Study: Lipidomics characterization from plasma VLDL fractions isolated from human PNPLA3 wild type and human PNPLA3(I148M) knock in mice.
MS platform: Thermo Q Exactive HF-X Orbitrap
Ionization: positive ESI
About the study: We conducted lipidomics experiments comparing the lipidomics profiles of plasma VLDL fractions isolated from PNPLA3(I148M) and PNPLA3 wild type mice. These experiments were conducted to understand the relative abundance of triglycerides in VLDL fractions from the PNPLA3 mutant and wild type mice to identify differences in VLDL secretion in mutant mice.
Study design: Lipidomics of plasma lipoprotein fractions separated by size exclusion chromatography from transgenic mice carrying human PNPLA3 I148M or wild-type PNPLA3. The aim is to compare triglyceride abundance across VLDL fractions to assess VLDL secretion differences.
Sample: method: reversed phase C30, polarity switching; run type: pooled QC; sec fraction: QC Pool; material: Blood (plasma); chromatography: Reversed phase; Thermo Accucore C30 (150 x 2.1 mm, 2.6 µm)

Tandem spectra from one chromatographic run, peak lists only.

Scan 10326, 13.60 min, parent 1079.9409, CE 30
mz_array = [97.0762,100.9058,169.9643,222.8018,384.3252,600.5327,638.7610,704.5169]
intensity_array = [100.0,1.7,2.1,2.3,4.6,2.2,2.4,5.5]

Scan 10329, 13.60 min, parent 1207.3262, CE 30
mz_array = [90.9499,91.0577,114.0734,149.0447,167.0552,198.9035,221.0843,223.0635,225.0423,226.0449,227.0223,239.0947,240.0941,268.9781,281.0500,285.0091,286.0086,299.0611,300.0617,324.9851,341.0175,342.9964,344.9760,355.0692,356.0696,359.0276,360.0283,400.9846,415.0367,418.9942,423.6561,445.0443,699.6208,866.4190,936.3020,1153.0778]
intensity_array = [4.8,47.0,8.3,32.2,50.2,4.5,10.6,17.6,27.0,4.0,4.5,22.0,7.6,8.0,10.5,92.3,20.3,80.8,28.3,4.7,10.4,4.4,10.4,88.0,38.2,100.0,37.5,5.4,6.2,14.1,4.8,4.4,6.1,4.4,4.5,5.4]

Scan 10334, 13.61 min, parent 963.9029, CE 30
mz_array = [100.1123,103.0346,110.9908,117.1386,120.1303,175.8456,299.0633,315.8770,364.3566,381.3830,627.6152,645.5699,645.6281,645.6891,700.1888]
intensity_array = [36.8,1.1,1.1,2.1,1.2,1.1,1.2,1.3,23.6,100.0,1.8,2.0,38.0,2.6,1.7]

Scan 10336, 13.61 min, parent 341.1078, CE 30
mz_array = [73.0473,90.9768,91.0576,188.0217,204.1234,211.8862,211.8996,278.2389,281.0502,299.0609]
intensity_array = [4.3,3.6,6.2,3.1,2.4,14.6,9.5,2.6,22.1,100.0]

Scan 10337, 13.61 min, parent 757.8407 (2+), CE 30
mz_array = [147.0653,149.0446,167.0551,207.0322,209.0113,221.0839,223.0633,225.0424,227.0214,239.0943,266.9986,268.9780,281.0504,283.0297,285.0089,295.1030,299.0610,302.5573,322.0770,324.9861,326.9651,341.0170,344.9755,355.0691,359.0275,400.9835,415.0356,429.0877,460.9509,475.0020,503.1074]
intensity_array = [7.0,54.1,8.8,4.4,1.6,32.5,2.5,21.5,2.5,22.3,3.2,1.5,72.8,1.2,10.3,1.9,100.0,2.1,1.4,1.9,6.9,42.1,15.0,33.0,53.4,2.7,36.2,10.8,1.3,3.1,2.1]

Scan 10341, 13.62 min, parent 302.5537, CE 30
mz_array = [62.9006,69.0667,140.0704,161.8351,175.8633,210.1658,210.1787,261.1091]
intensity_array = [14.0,11.1,11.9,10.8,12.1,74.9,100.0,19.6]

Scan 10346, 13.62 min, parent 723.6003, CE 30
mz_array = [55.9101,59.0610,60.0814,97.0084,116.0434,439.2004,495.2650,532.5527,700.0522,723.5995]
intensity_array = [0.6,1.8,0.7,0.7,0.7,0.9,1.5,0.8,1.2,100.0]

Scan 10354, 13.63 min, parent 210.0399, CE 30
mz_array = [59.0497,168.0765,193.1326,201.8657]
intensity_array = [28.8,100.0,34.1,26.0]

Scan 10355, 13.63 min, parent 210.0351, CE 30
mz_array = [65.9838,69.9574,138.0295,168.0766]
intensity_array = [19.0,19.2,22.4,100.0]

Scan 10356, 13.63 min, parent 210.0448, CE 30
mz_array = [72.9750,126.0452,168.0765,193.1335]
intensity_array = [14.5,17.5,100.0,17.8]

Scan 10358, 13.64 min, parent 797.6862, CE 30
mz_array = [58.0217,58.0658,86.0968,96.0812,97.0763,109.0849,113.1075,177.0271,184.0730,217.9034,331.0901,487.0924]
intensity_array = [1.9,2.8,3.9,2.5,100.0,2.0,2.4,1.9,51.1,2.4,2.0,2.2]

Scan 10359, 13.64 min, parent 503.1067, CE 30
mz_array = [61.9262,62.0193,69.0453,73.0473,73.0955,75.9699,91.0577,97.8615,107.8639,114.0737,149.0447,167.0551,167.9819,171.1595,190.0708,190.9375,221.0843,225.0424,239.0945,281.0508,299.0609,344.9757,359.0275,367.9911,415.0375,491.0983]
intensity_array = [2.1,2.4,3.8,27.7,1.9,2.3,32.5,2.0,2.1,3.7,41.7,70.7,2.3,2.2,2.4,2.2,5.7,2.6,20.0,12.7,100.0,31.2,10.4,3.1,4.9,2.4]

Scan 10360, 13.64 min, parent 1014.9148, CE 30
mz_array = [115.0274,277.2006,324.0184,355.2981,367.2986,384.3253,392.8698,401.3521,648.4504,683.0227,702.4248]
intensity_array = [4.5,5.6,5.2,7.2,8.9,100.0,5.7,36.6,5.9,5.8,9.2]

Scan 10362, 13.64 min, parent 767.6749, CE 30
mz_array = [83.0608,256.1107,259.9695,386.3411,699.5507]
intensity_array = [100.0,3.6,3.4,6.4,5.6]

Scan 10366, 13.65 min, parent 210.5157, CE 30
mz_array = [95.9917,128.0192,146.0299,147.0496,149.0598,168.0766]
intensity_array = [28.0,100.0,31.3,53.7,46.5,83.1]

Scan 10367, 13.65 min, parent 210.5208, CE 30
mz_array = [58.9832,128.0193,147.0500,149.0598,160.8953,168.0765,191.8630,193.1330]
intensity_array = [28.2,100.0,30.6,47.9,25.1,84.5,25.4,51.9]

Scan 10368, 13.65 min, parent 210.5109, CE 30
mz_array = [50.9587,57.9763,86.1113,96.9958,110.0090,128.0194,147.0501,151.0472,168.0767]
intensity_array = [28.2,27.1,23.6,21.9,29.1,70.2,54.7,24.5,100.0]

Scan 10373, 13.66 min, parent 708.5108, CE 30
mz_array = [217.8798,257.0228,439.2026,450.2328,454.4649,479.2130,495.2643,551.3272,605.6655,703.5939]
intensity_array = [20.8,17.4,20.8,16.2,15.3,16.0,100.0,60.7,16.5,42.0]

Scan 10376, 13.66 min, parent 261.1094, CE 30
mz_array = [62.9826,78.0099,173.0805,213.7595,232.0327,234.1692,261.1093]
intensity_array = [4.0,3.7,4.5,4.3,4.1,5.0,100.0]

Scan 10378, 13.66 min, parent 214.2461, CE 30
mz_array = [61.9868,85.9464,161.8465,191.0234,200.9298]
intensity_array = [17.3,13.1,14.8,100.0,13.7]

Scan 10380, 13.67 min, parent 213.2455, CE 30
mz_array = [88.0761,124.9918,130.0170,149.0477,162.9922,179.8767]
intensity_array = [100.0,31.1,42.4,45.4,57.7,36.3]

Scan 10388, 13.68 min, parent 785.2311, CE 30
mz_array = [73.0474,75.9534,83.0608,92.9718,93.0095,149.0445,184.0730,224.7439,290.3163,355.3160,357.1945,639.6694,657.6599,699.9599,729.3043]
intensity_array = [81.7,34.0,100.0,33.8,33.6,58.0,56.7,39.0,32.7,34.6,35.9,48.5,41.6,51.9,42.4]

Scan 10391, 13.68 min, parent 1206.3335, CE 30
mz_array = [91.0576,114.0734,137.1654,149.0444,167.0551,200.8255,221.0843,223.0637,225.0423,239.0944,268.9776,281.0508,285.0090,299.0610,324.9862,330.1409,341.0174,341.1062,342.9972,344.9754,345.0681,355.0690,359.0274,359.0521,400.9847,415.0356,418.9942,429.0896,460.9498,475.0037,478.9623,484.2118,604.0031,699.4374,759.3537,865.3831]
intensity_array = [39.4,5.2,3.2,30.4,46.0,3.1,10.7,13.6,25.0,24.8,7.0,10.8,75.8,84.3,3.4,3.3,20.2,3.8,4.5,18.6,3.8,89.9,100.0,7.4,6.5,8.3,7.1,4.3,3.9,5.4,5.1,3.5,3.2,5.9,4.1,4.1]

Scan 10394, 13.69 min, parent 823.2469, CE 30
mz_array = [83.0607,184.0729]
intensity_array = [100.0,3.5]

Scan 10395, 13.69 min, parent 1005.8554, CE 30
mz_array = [112.0135,114.9860,177.2163,273.8449,699.0030,705.5346,705.5886,705.6941,973.8781,1005.8544]
intensity_array = [1.0,1.3,1.3,1.3,1.6,1.1,79.4,1.7,1.3,100.0]

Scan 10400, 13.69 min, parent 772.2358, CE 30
mz_array = [73.0472,91.0579,122.9030,141.9757,159.0576,161.8508,161.8583,167.0551,184.0732,205.1269,232.0934,299.0598,355.7949,359.0270,469.6954,699.9186]
intensity_array = [25.5,23.4,20.7,18.2,21.3,19.0,23.0,33.1,62.5,21.1,19.8,100.0,21.8,30.8,23.3,44.0]

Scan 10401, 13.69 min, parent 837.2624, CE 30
mz_array = [86.0968,97.0762,184.0729,185.0765,699.4500]
intensity_array = [2.5,100.0,31.4,3.4,1.6]

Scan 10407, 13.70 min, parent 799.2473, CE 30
mz_array = [58.0658,59.0610,97.0762,98.0799,105.9935,109.9258,157.1505,184.0730,260.2424]
intensity_array = [7.2,100.0,45.8,5.2,3.7,3.4,4.2,9.2,3.5]

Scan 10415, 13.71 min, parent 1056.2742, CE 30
mz_array = [73.0473,91.0577,149.0446,167.0551,204.2377,223.0630,225.0422,227.2046,257.3079,268.9778,281.0503,285.0086,299.0616,341.0180,355.0694,359.0274,369.7281,561.1884,686.3170,886.0201,923.5653]
intensity_array = [67.8,52.4,14.1,17.9,6.5,20.3,11.4,6.5,6.8,9.1,13.1,88.0,48.3,9.5,100.0,83.6,7.4,7.0,8.8,7.7,8.2]

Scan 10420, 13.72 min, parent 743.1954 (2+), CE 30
mz_array = [141.1213,149.0445,167.0551,169.0517,212.7609,212.7731,224.0863,225.0424,239.0942,249.8155,264.5106,265.3211,281.0512,282.0486,285.0085,287.0054,299.0604,300.0612,301.0579,302.5585,344.2093,344.9750,346.9731,357.0677,359.0284,360.0291,361.0258,401.3523,416.0363,417.0339,417.3473,493.3430,580.1045,729.1142,851.0906,1383.3815]
intensity_array = [8.1,27.0,42.8,12.4,14.0,55.2,10.3,16.1,27.0,9.8,8.2,7.8,16.7,13.6,10.8,9.4,100.0,35.1,54.3,21.0,10.1,21.0,20.6,9.5,48.7,9.8,26.8,15.0,11.6,9.6,10.0,8.9,9.2,8.9,10.7,10.5]
